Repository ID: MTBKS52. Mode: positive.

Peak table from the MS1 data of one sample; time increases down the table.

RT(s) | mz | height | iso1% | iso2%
980 | 243.891 | 2.9e1 | - | -
980 | 714.669 | 1.9e1 | - | -
980 | 647.634 | 1.7e1 | - | -
980 | 478.440 | 9.0e0 | - | -
980 | 569.580 | 2.8e1 | - | -
980 | 628.583 | 2.2e1 | - | -
980 | 525.516 | 2.1e1 | - | -
980 | 124.090 | 1.5e1 | - | -
980 | 1194.812 | 6.1e0 | - | -
981 | 510.495 | 2.9e1 | - | -
981 | 601.547 | 2.0e1 | - | -
981 | 654.590 | 1.4e1 | - | -
981 | 550.534 | 4.2e1 | - | -
981 | 588.555 | 3.8e1 | - | -
981 | 551.539 | 3.1e1 | - | -
981 | 143.960 | 3.0e1 | - | -
981 | 715.213 | 2.3e1 | - | -
981 | 547.495 | 2.0e1 | - | -
981 | 539.529 | 2.0e1 | - | -
981 | 494.466 | 1.8e1 | - | -
981 | 506.480 | 1.5e1 | - | -
981 | 102.094 | 1.4e1 | - | -
981 | 142.102 | 1.1e1 | - | -
981 | 703.572 | 8.9e0 | - | -
981 | 545.466 | 8.8e0 | - | -
982 | 548.505 | 2.9e1 | - | -
982 | 535.498 | 2.1e1 | - | -
982 | 143.000 | 9.7e0 | - | -
982 | 540.543 | 3.8e1 | - | -
982 | 572.524 | 1.9e1 | - | -
982 | 720.723 | 1.6e1 | - | -
983 | 536.523 | 4.4e1 | - | -
983 | 660.634 | 3.2e1 | - | -
983 | 672.630 | 2.5e1 | - | -
983 | 651.657 | 2.2e1 | - | -
983 | 157.085 | 1.3e1 | - | -
983 | 618.586 | 4.4e1 | - | -
983 | 184.991 | 3.9e1 | - | -
983 | 563.544 | 2.6e1 | - | -
983 | 647.617 | 1.9e1 | - | -
